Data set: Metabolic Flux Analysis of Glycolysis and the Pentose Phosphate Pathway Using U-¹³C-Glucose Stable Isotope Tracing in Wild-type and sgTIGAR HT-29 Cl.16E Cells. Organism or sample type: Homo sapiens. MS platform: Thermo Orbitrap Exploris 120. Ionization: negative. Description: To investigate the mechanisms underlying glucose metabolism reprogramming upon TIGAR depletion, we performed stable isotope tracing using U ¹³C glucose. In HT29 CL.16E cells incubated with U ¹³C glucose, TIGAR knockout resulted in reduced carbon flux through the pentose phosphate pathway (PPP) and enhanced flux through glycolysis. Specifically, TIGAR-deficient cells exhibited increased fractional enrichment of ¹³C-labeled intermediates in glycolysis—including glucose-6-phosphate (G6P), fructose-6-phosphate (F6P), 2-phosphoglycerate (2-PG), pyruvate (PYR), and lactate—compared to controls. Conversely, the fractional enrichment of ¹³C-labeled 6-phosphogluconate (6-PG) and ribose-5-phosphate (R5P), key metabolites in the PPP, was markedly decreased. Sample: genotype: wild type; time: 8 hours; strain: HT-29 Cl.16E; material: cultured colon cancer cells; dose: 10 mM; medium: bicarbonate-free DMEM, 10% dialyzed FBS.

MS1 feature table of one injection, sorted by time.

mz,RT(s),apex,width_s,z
134.0370,364,1.1e6,2,-
175.0360,364,4.9e5,2,-
246.0732,364,3.0e5,2,-
750.1530,364,2.6e5,9,-
668.1503,364,2.4e5,8,1
89.0244,365,6.1e5,2,-
134.0472,365,4.6e5,2,-
72.0172,365,3.3e5,1,-
154.0622,365,3.6e5,7,-
259.0224,365,1.3e6,2,1
529.1309,365,5.8e5,7,1
168.9893,365,3.6e5,11,-
551.1129,365,2.2e5,6,1
204.9883,366,2.2e5,9,-
112.0517,366,8.8e5,14,-
567.0869,366,2.9e5,6,-
88.0404,367,2.4e5,5,-
203.0147,367,2.3e5,3,-
319.0436,368,2.4e5,2,-
264.0392,368,2.3e5,2,-
358.0843,368,2.9e5,2,-
289.1154,368,2.0e5,2,-
173.0091,369,3.8e5,2,-
112.0122,369,1.4e6,1,-
114.0188,369,7.6e5,1,-
236.9880,369,3.7e5,3,1
516.1067,369,3.2e5,2,1
196.0365,370,1.6e6,1,-
113.0155,370,1.3e6,1,-
197.0399,370,7.3e5,1,-
115.0222,370,6.7e5,2,-
87.0087,370,4.5e5,2,-
116.0256,370,3.8e5,2,-
98.9559,370,3.4e5,1,-
175.0159,370,3.3e5,1,1
129.0194,370,2.7e5,1,-
168.9893,370,3.4e5,3,-
363.0100,370,3.1e5,1,-
116.9286,370,4.7e5,8,-
179.8826,370,1.1e6,2,-
134.8947,370,5.7e5,6,-
79.9573,370,2.5e5,1,-
295.8936,370,2.3e5,2,-
196.8853,371,8.2e5,2,-
377.9936,371,7.1e5,2,-
97.9595,371,7.0e5,2,-
176.9169,371,4.7e5,2,-
456.8081,371,4.3e5,2,-
617.8918,371,4.2e5,2,-
336.8589,371,4.1e5,2,-
195.9269,371,3.1e5,2,-
497.9427,371,2.9e5,2,-
260.8395,371,2.9e5,1,-
118.9421,371,2.2e5,3,-
519.9244,371,2.1e5,2,-
218.9052,371,2.0e5,2,-
261.8349,371,2.0e5,1,-
236.8837,371,1.9e5,2,-
136.8917,371,2.1e5,5,-
737.8413,371,2.1e5,2,-
358.8407,371,1.9e5,2,-
639.8722,371,1.8e5,2,-
260.8733,371,2.3e5,3,-
78.9590,371,1.8e6,3,-
599.1119,371,1.2e6,2,-
174.9374,371,1.2e6,2,-
600.1153,371,8.7e5,2,1
594.0951,371,8.0e5,3,1
249.0381,371,6.2e5,2,-
593.0917,371,4.6e5,2,-
252.9147,371,2.2e5,2,-
196.8948,371,2.1e5,3,-
588.0751,371,2.0e5,2,1
113.0155,372,1.0e6,1,-
294.9934,372,7.4e5,1,1
297.0002,372,4.6e5,2,1
200.9451,372,3.2e5,4,-
175.0158,372,2.8e5,1,-
299.0070,372,1.9e5,1,-
372.9706,372,1.9e5,1,-
112.0122,372,1.1e6,1,-
114.0188,372,6.9e5,1,-
115.0222,372,5.6e5,1,-
146.0459,372,5.0e5,1,-
173.0092,372,4.5e5,1,-
236.9880,372,4.1e5,1,1
87.0087,372,3.9e5,1,-
168.9893,372,3.5e5,1,-
116.0256,372,3.4e5,1,-
129.0194,372,2.3e5,1,-
88.0404,372,2.2e5,4,-
282.9482,372,1.9e5,3,-
239.9980,372,2.1e5,1,-
137.0277,373,1.4e6,4,1
117.0104,373,1.2e6,3,-
118.0138,373,1.0e6,3,-
116.9286,373,6.3e5,2,-
89.0244,373,3.7e5,54,-
96.9696,373,1.2e6,1,-
141.0170,373,1.7e6,4,-
146.9660,373,4.9e5,2,-
282.9577,373,2.0e5,2,-
96.9696,374,1.1e6,4,-
241.0595,374,4.8e5,3,-
195.0331,374,1.2e6,1,-
115.0222,374,3.4e5,1,-
238.9947,374,2.0e5,2,-
294.9935,374,1.8e5,1,-
259.0224,375,1.5e6,2,1
135.0505,375,6.8e5,1,-
216.0180,375,2.2e5,4,-
313.9950,375,1.9e5,3,-
236.0234,375,9.4e5,2,1
129.0194,375,2.0e5,12,-
187.9957,376,1.7e6,2,-
96.9601,376,1.4e6,3,-
196.0364,376,1.0e6,1,-
238.0302,376,3.0e5,2,-
218.0129,376,2.6e5,3,-
799.4653,376,2.6e5,4,-
727.2114,376,1.9e5,1,-
609.9610,376,9.6e5,7,-
508.9985,376,8.2e5,5,-
265.4820,376,5.1e5,3,-
808.9521,376,3.4e5,3,2
711.0224,376,2.9e5,4,1
616.9844,376,2.5e5,5,1
805.9435,376,2.3e5,4,-
260.8608,376,2.3e5,3,-
538.9483,376,2.3e5,2,2
543.9650,376,2.3e5,4,-
735.2382,376,2.1e5,2,-
184.0102,376,2.0e5,5,-
806.9450,376,1.9e5,5,-
267.9856,376,1.9e5,4,-
202.0788,376,1.6e6,4,1
591.9927,376,7.5e5,3,-
786.4724,376,6.3e5,3,2
528.4582,376,5.9e5,3,1
549.9397,376,5.7e5,7,-
794.9514,376,3.6e5,2,2
716.0394,376,3.4e5,4,1
541.4562,376,3.3e5,4,2
265.1479,376,2.9e5,3,-
550.9854,376,2.8e5,4,-
570.9720,376,2.8e5,4,-
535.9838,376,2.7e5,4,-
434.0491,376,2.3e5,5,1
567.9229,376,2.3e5,5,-
518.9797,376,2.1e5,4,-
530.4654,376,1.6e6,3,2
135.0210,376,1.3e6,3,-
516.9731,376,1.2e6,4,2
202.0263,376,1.0e6,4,1
264.4740,376,9.7e5,3,1
203.0866,376,9.1e5,5,-
194.0298,376,6.8e5,3,-
427.0257,376,4.9e5,5,1
797.4610,376,4.4e5,4,2
466.0021,376,4.4e5,4,1
590.9888,376,3.7e5,3,-
630.9513,376,3.0e5,7,-
545.9683,376,2.8e5,3,1
544.4665,376,2.7e5,4,-
607.9245,376,2.4e5,4,-
808.4526,376,2.1e5,5,-
472.0218,376,2.1e5,4,-
508.0120,376,1.8e5,1,-
598.0031,376,1.8e5,2,-
304.9720,376,1.8e5,3,-
521.9899,377,1.5e6,3,2
266.9824,377,9.0e5,4,2
615.9806,377,6.1e5,6,-
783.9644,377,5.7e5,2,2
625.9347,377,3.1e5,7,-
799.9667,377,3.1e5,3,2
790.9856,377,2.8e5,2,-
396.9167,377,2.7e5,4,-
296.8823,377,2.6e5,3,-
796.4545,377,2.5e5,2,2
801.9710,377,2.5e5,2,-
612.9412,377,2.5e5,4,1
101.0608,377,2.2e5,13,-
430.0355,377,2.2e5,4,-
88.0403,377,2.0e5,2,-
1039.9697,377,2.0e5,4,-
304.4705,377,1.8e5,2,-
141.0169,377,9.1e5,1,-
137.0573,377,3.7e5,4,-
471.0188,377,3.4e5,4,-
278.8717,377,3.2e5,5,-
610.9631,377,2.9e5,5,-
565.9555,377,2.6e5,4,-
596.9991,377,2.4e5,4,-
264.9801,377,2.0e5,4,-
510.0019,377,1.4e6,6,-
136.0540,377,8.4e5,5,-
194.0297,377,6.7e5,2,-
785.9689,377,3.2e5,3,-
235.9737,377,2.3e5,6,-
544.9670,377,1.8e5,4,2
217.0030,377,1.7e6,8,-
614.9777,377,8.9e5,7,-
345.0088,377,3.9e5,7,-
801.4721,377,2.3e5,4,-
806.4478,377,1.9e5,5,-
590.9785,377,1.8e5,4,-
196.0365,378,1.2e6,4,-
96.9601,378,8.7e5,2,-
554.9565,378,6.2e5,6,1
197.0398,378,5.9e5,4,-
608.9734,378,2.3e5,7,-
810.4558,378,1.9e5,1,-
85.0295,378,2.1e5,11,-
562.9060,378,2.1e5,7,-
312.4638,378,1.8e5,5,-
130.0874,378,3.1e5,90,-
195.0331,379,1.6e6,4,-
114.0189,379,5.9e5,6,-
87.0087,379,4.1e5,10,-
92.0345,379,1.9e5,10,-
141.0169,379,1.1e6,2,-
112.0517,379,7.2e5,112,-
533.9905,379,6.2e5,10,-
175.0158,379,3.0e5,6,-
112.0122,379,9.6e5,12,-
197.0398,379,6.0e5,2,-
88.0404,379,1.8e5,2,-
113.0155,380,1.1e6,6,-
173.0092,380,4.1e5,12,-
232.0567,380,2.7e5,3,-
534.9937,380,2.6e5,10,-
528.9739,380,2.4e5,7,1
229.0466,380,1.5e6,3,1
532.9872,380,1.4e6,10,-
196.0365,380,1.2e6,8,-
247.0572,380,6.3e5,3,1
168.9894,380,3.8e5,14,-
342.0797,380,2.1e5,2,-
541.4644,380,2.1e5,3,2
195.0331,380,1.6e6,8,-
115.0222,380,5.7e5,11,-
254.9912,380,1.1e6,2,1
261.0113,380,9.0e5,2,-
196.8949,380,4.4e5,9,-
113.0356,380,2.2e5,3,-
197.0398,381,5.6e5,2,-
527.9704,381,1.3e6,10,-
187.9957,381,6.4e5,2,-
386.0333,381,2.0e5,3,-
113.0155,382,9.6e5,5,-
96.9696,382,8.5e5,9,-
631.9558,382,1.9e5,12,1
554.9691,382,3.6e5,9,1
141.0170,382,1.4e6,3,-
187.9957,382,8.4e5,1,-
175.0159,382,2.6e5,7,-
229.9519,382,2.1e5,4,-
194.9058,383,1.1e6,5,-
305.0903,383,2.8e5,3,-
294.9934,383,2.7e5,6,-
650.1558,383,1.8e5,3,1
303.0834,383,8.8e5,3,1
549.9525,383,3.8e5,8,-
135.0210,384,1.3e6,5,-
317.0991,384,5.4e5,3,1
88.9880,384,3.1e5,4,-
236.9880,384,2.9e5,8,1
297.0002,384,2.1e5,7,1
264.0829,384,1.9e5,2,-
265.0863,384,2.0e5,2,-
354.0613,385,1.1e6,3,1
356.0680,385,3.6e5,3,1
243.0623,385,1.8e5,5,-
275.0885,385,4.3e5,2,1
115.0037,385,9.5e5,11,-
88.9880,385,2.9e5,9,-
135.0210,386,1.2e6,7,-
137.0277,386,5.7e5,9,-
134.8947,386,3.8e5,7,-
146.9660,386,3.6e5,2,-
306.0766,386,2.7e5,7,1
654.1788,386,2.6e5,3,1
271.0572,386,9.3e5,3,1
652.1715,386,4.2e5,3,1
272.8832,386,2.1e5,13,-
289.0678,386,2.0e5,4,1
194.9058,387,1.4e6,6,-
615.1068,387,6.2e5,3,-
616.1102,387,4.6e5,2,1
402.0109,387,3.6e5,4,1
610.0901,387,3.0e5,2,1
407.0277,387,3.0e5,4,1
141.0170,388,1.7e6,6,-
195.9058,388,2.2e5,14,-
168.9894,389,3.2e5,5,-
196.0365,389,8.4e5,1,-
117.0104,389,3.3e5,6,-
742.0684,390,1.6e6,3,1
747.0852,390,1.2e6,3,1
195.0331,390,1.1e6,3,-
620.0203,390,5.9e5,4,1
752.1018,390,5.8e5,3,1
113.0155,390,5.4e5,2,-
625.0370,390,4.2e5,3,1
764.0503,390,3.9e5,3,1
197.0398,390,3.9e5,2,-
769.0670,390,3.1e5,3,1
630.0538,390,2.1e5,3,1
141.0170,391,1.9e6,3,-
134.8947,391,3.7e5,4,-
282.9577,391,2.1e5,10,-
305.0231,392,1.9e5,9,1
141.0170,392,1.8e6,2,-
146.9660,392,9.7e5,6,-
194.9058,392,1.4e6,2,-
143.9915,392,3.1e5,8,-
116.9286,392,6.3e5,15,-
113.0155,393,1.9e6,1,-
133.0143,393,1.4e6,2,-
114.0189,393,1.4e6,1,-
177.0225,393,2.2e5,1,-
178.0259,393,1.9e5,1,-
175.0158,393,7.4e5,1,-
87.0087,393,5.6e5,1,-
173.0091,393,5.5e5,1,-
116.0256,394,1.5e6,1,-
612.1202,394,2.8e5,5,1
129.0193,394,2.5e5,1,-
192.0231,394,1.6e6,1,-
179.0292,394,2.4e5,1,-
73.0295,394,3.8e5,5,-
337.0405,394,2.9e5,3,-
293.9971,395,2.6e5,4,-
193.0204,395,2.1e5,1,-
533.9486,395,2.1e5,3,1
297.0002,395,1.6e6,3,1
300.0103,395,7.0e5,3,-
117.0194,395,5.1e5,3,-
296.0038,395,4.2e5,2,1
374.9775,395,1.8e5,3,-
78.9590,395,1.3e6,3,-
294.9934,395,9.7e5,3,1
299.0069,395,7.5e5,3,-
111.0200,395,7.0e5,2,-
177.0226,395,7.0e5,2,-
339.0470,395,4.8e5,3,1
133.0053,395,3.3e5,8,-
591.9506,395,3.1e5,3,1
301.0138,395,2.8e5,3,-
342.0571,395,2.3e5,3,-
526.9251,395,2.0e5,3,-
298.0104,395,1.9e5,3,-
509.9599,396,1.3e6,3,1
511.9665,396,7.2e5,3,1
531.9420,396,4.3e5,3,1
341.0538,396,2.2e5,2,-
500.4675,396,1.8e5,4,1
504.9432,396,6.3e5,3,-
569.9685,396,1.8e6,6,-
132.0294,396,4.6e5,8,-
219.0228,396,2.1e5,2,-
78.9590,396,1.5e6,1,-
87.0087,396,1.3e6,8,-
177.0226,396,1.1e6,4,-
88.0121,396,9.5e5,8,-
178.0259,396,9.0e5,8,-
564.9518,396,8.5e5,6,-
203.0866,396,7.0e5,2,-
90.0188,396,6.6e5,4,-
130.0227,396,5.7e5,7,-
175.0248,396,4.0e5,2,-
133.0328,396,4.0e5,8,-
179.0293,396,3.3e5,2,-
87.0362,396,3.2e5,4,-
157.0142,396,2.9e5,2,-
879.6206,396,2.1e5,6,1
498.9625,396,1.9e5,2,2
133.0143,397,1.2e6,2,-
571.9762,397,8.7e5,5,-
409.0151,397,8.2e5,5,-
572.9791,397,6.0e5,5,-
88.0395,397,3.6e5,5,-
399.9176,397,2.0e5,5,-
411.0218,397,6.8e5,5,-
509.9477,397,2.7e5,2,-
410.0184,397,1.1e6,5,-
570.9715,397,9.4e5,5,-
415.9306,397,7.6e5,4,1
86.0328,397,6.6e5,8,-
85.0295,397,6.0e5,8,-
560.5461,397,5.9e5,3,-
130.9986,397,5.1e5,7,-
179.0293,397,4.2e5,4,-
869.1303,397,3.4e5,2,-
255.9749,397,3.4e5,2,-
556.1299,397,2.8e5,3,-
203.0231,397,2.5e5,9,-
235.9737,397,2.4e5,7,-
89.0429,397,2.3e5,4,-
